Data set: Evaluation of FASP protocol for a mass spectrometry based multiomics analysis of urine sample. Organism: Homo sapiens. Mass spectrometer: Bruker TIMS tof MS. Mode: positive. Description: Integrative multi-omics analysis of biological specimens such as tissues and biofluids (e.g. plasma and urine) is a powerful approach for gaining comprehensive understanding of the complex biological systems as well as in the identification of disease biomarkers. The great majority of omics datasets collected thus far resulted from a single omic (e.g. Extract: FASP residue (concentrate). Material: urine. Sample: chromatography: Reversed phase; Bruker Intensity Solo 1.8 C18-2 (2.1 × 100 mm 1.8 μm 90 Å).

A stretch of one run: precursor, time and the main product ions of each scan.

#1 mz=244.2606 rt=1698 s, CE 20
53.0402;93% 57.0689;100% 75.0286;21% 200.9677;21%

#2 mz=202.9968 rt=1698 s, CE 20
51.2314;17% 53.3498;17% 56.9167;40% 59.0481;100% 74.2059;17% 84.9611;96% 85.4267;17% 130.4193;19% 135.7718;17% 191.5445;17%

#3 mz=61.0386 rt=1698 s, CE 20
43.9452;100% 47.9882;100%

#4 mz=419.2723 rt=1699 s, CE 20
58.9928;8% 72.0885;26% 83.0223;41% 173.9899;8% 419.2725;100%

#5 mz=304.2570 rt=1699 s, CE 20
141.9590;40% 160.9089;100% 187.0277;51% 245.1525;40%

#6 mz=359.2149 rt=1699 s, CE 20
44.0129;100% 57.0670;15% 93.1294;15% 106.1279;15% 121.1142;15% 184.8520;15% 212.9640;15% 306.8461;48%

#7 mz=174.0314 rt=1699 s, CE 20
43.0548;100% 104.4218;18% 105.2973;18% 107.5804;18% 112.6467;18% 132.9652;44% 133.0749;18%

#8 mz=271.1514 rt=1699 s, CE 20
50.0258;13% 55.9135;13% 132.9026;51% 134.9010;49% 155.8785;13% 163.0750;76% 167.9419;75% 254.2450;100%

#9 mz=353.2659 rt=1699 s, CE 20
45.0323;14% 57.0685;75% 81.9730;14% 89.0628;83% 98.9448;14% 203.8671;25% 222.9674;59% 223.0370;100% 293.2073;40% 337.1768;52%

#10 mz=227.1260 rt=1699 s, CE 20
45.0332;100% 74.5827;22% 76.9271;71% 147.6082;22% 184.2200;22%

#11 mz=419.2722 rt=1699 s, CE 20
134.8978;13% 186.0163;13% 198.1010;61% 219.8913;13% 223.0524;25% 232.1035;42% 233.8139;13% 237.8956;37% 265.8551;32% 419.2688;100%

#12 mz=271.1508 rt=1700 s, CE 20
45.0409;100% 87.9407;12% 89.0690;59% 121.8383;12% 137.9835;55% 168.9438;52% 174.0065;12% 224.9099;51% 254.2518;69% 257.1322;12%

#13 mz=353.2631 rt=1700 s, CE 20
43.0195;69% 45.0323;98% 57.0687;100% 73.0260;91% 147.9562;51% 227.1239;28% 234.0091;31% 247.2036;58% 249.0376;25% 289.2160;45%

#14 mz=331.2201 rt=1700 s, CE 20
43.0174;48% 55.9342;50% 71.0836;44% 83.0884;31% 165.9897;29% 228.9826;31% 309.6801;26% 313.2714;31% 314.2768;29% 331.2236;100%

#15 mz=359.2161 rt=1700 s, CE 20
57.0688;100% 60.0536;72% 61.0393;55% 114.0206;67% 133.9068;50% 139.0587;14% 152.1007;14% 166.0915;14% 252.1562;14% 359.2116;39%

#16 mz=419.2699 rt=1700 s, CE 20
146.8641;69% 180.2313;15% 304.6963;15% 330.3452;15% 381.1904;15% 393.2622;36% 409.8431;54% 412.7627;15% 419.2753;100%

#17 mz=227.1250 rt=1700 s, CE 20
45.0341;100% 84.9104;21% 124.0283;65% 157.8905;21%

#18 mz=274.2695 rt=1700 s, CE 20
55.0182;34% 159.0358;56% 194.9957;10% 211.0737;9% 274.2667;100%

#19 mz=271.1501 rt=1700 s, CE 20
55.9337;50% 112.9908;100% 134.8940;71% 137.9857;34% 146.9638;32% 164.9274;50% 206.9273;45% 254.2440;39%

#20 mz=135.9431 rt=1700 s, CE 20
45.3387;100% 47.9120;100% 95.0411;100%

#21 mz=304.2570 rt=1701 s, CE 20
43.0534;100% 83.0211;53% 88.0466;89% 105.0118;81% 211.0417;16% 242.9627;61%

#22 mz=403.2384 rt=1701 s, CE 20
141.1609;18% 174.7910;18% 323.4027;100% 337.2455;18% 365.4515;18% 403.2404;66%

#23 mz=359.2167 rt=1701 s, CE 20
210.8657;80% 238.2739;20% 270.0186;44% 311.9601;20% 320.9461;20% 359.2157;100%

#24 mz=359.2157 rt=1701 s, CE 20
57.0699;100% 57.9999;12% 77.0074;12% 171.8734;12% 196.9108;53% 322.9279;38% 338.3461;12% 359.2174;42%

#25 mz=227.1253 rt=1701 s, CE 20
65.5670;22% 107.6831;22% 109.1005;100% 113.9919;22% 138.2037;22% 146.7635;22% 152.5992;22% 196.0253;22% 217.4091;22%

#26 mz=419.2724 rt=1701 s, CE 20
223.8807;12% 251.9270;40% 289.2428;12% 321.9140;23% 334.1751;39% 384.9064;12% 419.2764;100%

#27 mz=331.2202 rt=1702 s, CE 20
43.0534;71% 55.9335;52% 57.0688;67% 71.9297;46% 72.9371;60% 102.9475;56% 150.9142;56% 165.9902;49% 194.9394;56% 331.2225;100%

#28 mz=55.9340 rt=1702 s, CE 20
40.3172;15% 55.9342;100%

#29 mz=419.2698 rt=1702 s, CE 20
65.9978;16% 141.0974;16% 144.8674;16% 194.8125;16% 316.9356;57% 359.2122;43% 360.8691;100% 399.2403;16% 419.2740;78%

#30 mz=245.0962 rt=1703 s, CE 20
50.3019;100% 93.6245;100% 104.4732;100% 131.6427;100% 139.9051;100% 192.1322;100% 194.5318;100% 228.3617;100%

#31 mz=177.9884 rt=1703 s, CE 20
56.9642;100% 78.2009;10% 93.4421;10% 133.3651;10% 141.6356;10% 148.5415;10% 155.0124;46% 175.8816;10%

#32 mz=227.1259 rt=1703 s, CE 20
41.0399;100% 43.0175;42% 72.0634;16% 164.9652;18%

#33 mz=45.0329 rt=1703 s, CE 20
43.0960;100%

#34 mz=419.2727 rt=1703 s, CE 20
54.0847;10% 83.0196;51% 98.0572;10% 132.8447;10% 136.0465;57% 216.0163;10% 331.8355;31% 341.9175;39% 359.2129;41% 419.2705;100%

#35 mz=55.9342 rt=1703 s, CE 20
48.7424;10% 55.9336;100%

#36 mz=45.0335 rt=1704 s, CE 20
41.1720;100%

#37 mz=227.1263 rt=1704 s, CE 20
53.0427;100% 121.0644;82% 150.1049;15% 195.0231;15%

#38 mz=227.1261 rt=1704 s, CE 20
42.0426;81% 45.0335;100% 57.0710;93% 65.0918;12% 71.0859;99% 103.0259;12% 214.0250;12%

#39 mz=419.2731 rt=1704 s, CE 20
129.1159;15% 173.8779;15% 238.9000;37% 262.9718;15% 389.4060;15% 419.2753;100%

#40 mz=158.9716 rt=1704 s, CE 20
55.9346;62% 56.9407;100% 62.5705;18% 67.8804;18% 70.9563;76% 71.2465;18% 141.6768;18% 148.1319;18% 150.0818;18%

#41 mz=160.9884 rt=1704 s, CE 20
58.8480;100% 78.5571;100%

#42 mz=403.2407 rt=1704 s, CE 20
57.0688;68% 236.8346;35% 291.9287;15% 302.0901;9% 337.0695;9% 343.9897;9% 385.8876;9% 403.2414;100%

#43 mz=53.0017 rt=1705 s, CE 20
53.0014;100%

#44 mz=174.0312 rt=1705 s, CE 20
55.9329;100% 81.2885;38% 81.4048;38% 83.9053;38% 91.4113;38% 103.0036;38%

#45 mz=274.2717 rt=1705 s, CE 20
53.9371;100% 171.0603;56% 176.9799;58% 223.0250;82% 245.0915;45% 274.2745;84%

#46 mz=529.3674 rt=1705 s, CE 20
46.9336;22% 55.9429;22% 123.9452;63% 267.8989;56% 308.8837;71% 390.0483;22% 449.7951;100%

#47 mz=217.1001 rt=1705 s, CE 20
55.9347;22% 56.9420;100% 70.9583;28% 114.9828;42% 144.9548;51% 158.9669;84% 168.9354;12% 176.9855;55% 217.0991;30%

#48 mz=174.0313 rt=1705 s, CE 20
43.5927;100% 62.9191;100% 72.3572;100% 128.1711;100% 156.4284;100% 163.6174;100%

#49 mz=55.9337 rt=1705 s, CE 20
55.9336;100%

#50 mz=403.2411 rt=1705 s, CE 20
180.9198;7% 223.9042;7% 345.2352;21% 360.0483;7% 373.9460;21% 403.2411;100%

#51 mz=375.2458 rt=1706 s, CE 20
57.0698;17% 186.9995;19% 187.9484;4% 341.3068;14% 375.2469;100%

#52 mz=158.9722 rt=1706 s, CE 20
56.9418;94% 70.9577;100% 79.7176;29% 110.1518;29% 144.5290;29%

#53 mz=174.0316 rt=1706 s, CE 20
56.9621;100% 139.6710;21% 142.3548;21%

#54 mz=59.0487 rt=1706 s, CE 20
49.0083;100% 51.6484;100%

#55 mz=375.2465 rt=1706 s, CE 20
92.9232;6% 103.9597;6% 144.9830;22% 166.9617;6% 227.8869;6% 271.9196;16% 313.0216;28% 315.1889;24% 347.8690;18% 375.2470;100%

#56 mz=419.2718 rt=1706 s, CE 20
191.8837;16% 196.8288;19% 224.0782;5% 231.0008;27% 264.9304;14% 344.0395;29% 419.2721;100%

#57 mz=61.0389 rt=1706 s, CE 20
54.5898;100%

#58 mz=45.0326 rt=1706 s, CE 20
44.7932;100%

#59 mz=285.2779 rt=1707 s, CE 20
43.0536;81% 57.0710;85% 61.0381;100% 152.0156;60% 184.9716;68% 197.0253;34% 238.2715;15% 281.0684;15%

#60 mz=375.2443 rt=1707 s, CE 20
105.0056;5% 175.0322;25% 270.7772;5% 299.0410;21% 313.9482;14% 368.1335;5% 375.2448;100%

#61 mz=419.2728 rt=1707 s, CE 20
61.0398;100% 61.0483;39% 130.8792;12% 155.0596;79% 168.2007;12% 208.9100;12% 222.8497;64% 233.2711;12% 328.9505;33% 419.2755;59%

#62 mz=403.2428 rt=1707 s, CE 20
56.9988;13% 61.0410;100% 260.0692;13% 273.9342;34% 319.0482;13% 342.7257;13% 378.6844;13% 403.2486;28%

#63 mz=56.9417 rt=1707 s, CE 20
52.7271;100%

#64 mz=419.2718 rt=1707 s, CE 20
70.9364;10% 344.6575;10% 359.8395;10% 360.2272;10% 407.3204;10% 419.2679;100%

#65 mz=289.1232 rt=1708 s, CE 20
55.9335;96% 130.9764;100% 131.9423;18% 203.9374;82% 273.7648;18% 278.2770;18% 289.1195;49%

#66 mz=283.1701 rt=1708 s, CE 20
43.0537;100% 45.0343;80% 55.0541;26% 57.0690;31% 69.0722;36% 71.0847;35% 126.1255;32% 132.9028;26% 135.1164;28% 155.0826;36%

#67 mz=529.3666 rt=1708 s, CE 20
105.9175;15% 125.0585;15% 163.8387;15% 165.0927;100% 288.9275;15% 315.1775;61% 335.2517;57% 403.2287;90% 432.9752;34% 460.9288;62%

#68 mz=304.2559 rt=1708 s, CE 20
129.9979;20% 144.2929;20% 172.8143;20% 215.3515;20% 261.8852;100%

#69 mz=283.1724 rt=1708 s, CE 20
43.0168;34% 45.0334;100% 69.0713;25% 71.0862;19% 77.2329;8% 89.0644;41% 91.0524;26% 112.9842;27% 114.9437;26% 250.9766;33%

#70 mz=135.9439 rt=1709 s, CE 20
44.1841;100% 53.7454;100% 74.8055;100% 125.7096;100%

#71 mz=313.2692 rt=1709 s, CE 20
74.0328;100% 175.9317;74% 177.2182;15% 280.2153;15%

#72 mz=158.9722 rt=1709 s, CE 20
55.9329;71% 56.9410;100% 70.9573;52% 100.9670;33% 117.0529;8% 126.0447;8% 130.0626;29%

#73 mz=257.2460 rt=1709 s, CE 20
43.0546;100% 45.0323;72% 80.0604;13% 112.9908;54% 152.9878;13% 156.1887;13% 187.1837;52% 193.9880;45% 198.0152;13%

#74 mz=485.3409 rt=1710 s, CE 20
41.0381;92% 43.0166;63% 45.0322;79% 105.9693;9% 133.0841;41% 171.8240;9% 177.1089;40% 246.0613;9% 291.2285;100% 368.8217;35%

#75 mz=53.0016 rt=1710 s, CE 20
47.1146;10% 53.0019;100%

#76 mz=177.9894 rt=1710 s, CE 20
43.0197;100% 75.4103;82% 84.2743;82% 96.1599;82%

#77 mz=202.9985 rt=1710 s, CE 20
44.0481;75% 55.9795;84% 56.9420;56% 89.9565;16% 187.0233;100% 192.9392;16%

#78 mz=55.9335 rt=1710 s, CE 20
54.9377;16% 55.9338;100%

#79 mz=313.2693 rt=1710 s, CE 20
43.0536;75% 73.0257;100% 128.8731;15% 156.0787;17%

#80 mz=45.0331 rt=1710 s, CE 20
40.7836;100%

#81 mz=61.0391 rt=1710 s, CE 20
48.1058;100%

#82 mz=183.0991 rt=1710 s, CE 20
140.0967;100%

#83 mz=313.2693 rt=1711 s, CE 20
61.0386;100% 72.0877;85% 72.0960;23% 125.1301;53% 147.9848;81% 150.9065;62% 186.0677;19% 301.8770;19%

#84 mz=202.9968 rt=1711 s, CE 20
47.8772;9% 54.3254;9% 56.9413;100% 62.8468;9% 71.5440;9% 74.5095;9% 104.3061;9% 156.3852;9%

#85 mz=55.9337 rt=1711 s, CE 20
43.8764;17% 49.9436;17% 53.8192;17% 55.9333;100%

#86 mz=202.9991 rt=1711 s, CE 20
51.4476;24% 56.9420;100% 84.5400;24% 112.6100;24% 200.6826;24%

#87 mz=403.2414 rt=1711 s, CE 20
44.0120;100% 94.9431;14% 104.8848;14% 148.9095;14% 221.8955;14% 255.7630;14% 260.1249;14% 291.8415;14% 391.0205;15% 403.2419;59%

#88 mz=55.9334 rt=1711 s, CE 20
53.9378;100%

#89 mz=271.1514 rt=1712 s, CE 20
84.3667;45% 89.5277;45% 89.7151;45% 97.2883;45% 102.0678;50% 110.4159;45% 138.9549;45% 182.7510;45% 254.2426;100%

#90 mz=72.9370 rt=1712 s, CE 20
55.9340;100% 68.7299;13% 69.2233;13%

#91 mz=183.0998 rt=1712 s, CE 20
64.5755;100% 94.8359;100% 115.0516;100% 136.0650;100% 145.9781;100%

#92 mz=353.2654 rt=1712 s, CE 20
46.0079;21% 46.0635;70% 121.0762;93% 140.0775;100% 186.1749;21% 267.1432;70%

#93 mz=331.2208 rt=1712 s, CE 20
71.0849;46% 145.9648;74% 166.9316;58% 174.0084;57% 174.0329;46% 181.1224;36% 192.9085;49% 212.9961;58% 237.0110;48% 331.2188;100%

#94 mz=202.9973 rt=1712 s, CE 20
45.8353;19% 51.2246;19% 51.8191;19% 56.9432;100% 85.4253;60% 150.9688;19% 154.2540;19% 158.9727;74%

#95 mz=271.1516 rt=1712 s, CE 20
67.0555;100% 70.0707;16% 84.9365;100% 105.1296;16% 195.1944;16% 219.9274;16%

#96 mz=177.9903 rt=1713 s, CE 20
43.9483;35% 55.9355;100% 77.0046;35% 105.8690;35% 132.1402;50% 137.0375;58% 163.8628;35%

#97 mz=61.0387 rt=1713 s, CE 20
43.9835;100%

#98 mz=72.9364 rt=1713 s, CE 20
51.4002;18% 55.9333;100%

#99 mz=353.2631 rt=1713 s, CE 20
41.0406;84% 43.0576;55% 57.0697;93% 132.9153;16% 194.0586;16% 227.1278;93% 233.0171;71% 310.9343;100%

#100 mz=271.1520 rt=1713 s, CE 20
41.0390;18% 56.9346;35% 62.9652;16% 72.0847;16% 103.1328;16% 120.9501;65% 136.9133;16% 150.0818;16% 214.8561;88% 254.2446;100%

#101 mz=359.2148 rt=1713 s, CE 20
84.9219;9% 107.9328;9% 195.8647;9% 208.8946;53% 243.8204;9% 293.8965;9% 314.7256;9% 318.9051;9% 355.1415;19% 359.2112;100%

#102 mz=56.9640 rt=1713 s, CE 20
52.4626;100%

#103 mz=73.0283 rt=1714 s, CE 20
72.5258;100%

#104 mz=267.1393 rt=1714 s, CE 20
46.0641;86% 74.9401;16% 159.8438;16% 160.9062;100% 238.1405;16%

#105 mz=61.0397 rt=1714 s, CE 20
61.2030;100%

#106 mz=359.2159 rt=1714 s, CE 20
51.7095;36% 79.7653;36% 89.5991;36% 101.0951;36% 107.6880;36% 143.2150;36% 182.3135;36% 283.8474;100%

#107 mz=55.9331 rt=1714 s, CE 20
41.0410;100% 49.5888;100%

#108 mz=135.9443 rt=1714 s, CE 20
52.3989;21% 55.9340;30% 72.9371;100% 73.2558;21% 95.1791;21%

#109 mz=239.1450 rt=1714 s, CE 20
45.0326;100% 55.9324;33% 56.9621;30% 132.9516;6% 133.0836;31%

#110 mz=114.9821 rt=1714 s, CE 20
56.9419;100% 63.0212;50% 64.2828;9% 64.7550;9%

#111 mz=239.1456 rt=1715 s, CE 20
45.0332;100% 58.9515;15% 129.9696;16% 136.1640;4% 199.0070;17%

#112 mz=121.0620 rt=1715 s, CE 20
40.9363;100% 42.1377;100% 48.5407;100% 48.6020;100% 69.5035;100% 86.2714;100% 89.3345;100% 97.6980;100%

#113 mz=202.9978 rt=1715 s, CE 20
40.3142;23% 42.0359;97% 49.7305;23% 56.9421;100% 79.3055;23% 87.7727;23% 113.4355;23% 175.7190;23%

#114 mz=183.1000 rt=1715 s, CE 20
45.0574;100% 53.0401;44% 127.9185;11% 180.1637;11%

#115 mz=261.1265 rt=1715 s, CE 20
57.0698;86% 76.0641;100% 87.8670;16% 122.9481;67% 186.1514;16% 189.9468;16%

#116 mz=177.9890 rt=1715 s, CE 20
43.4943;43% 45.0343;74% 54.9841;79% 63.4087;19% 65.0372;100% 119.2224;19%

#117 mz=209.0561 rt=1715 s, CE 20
45.0333;100% 109.8501;20% 131.9206;20% 140.9033;20% 184.7836;20%

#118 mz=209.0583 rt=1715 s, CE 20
55.0401;100% 105.0104;22% 117.0529;22% 140.9780;22% 158.9587;22%
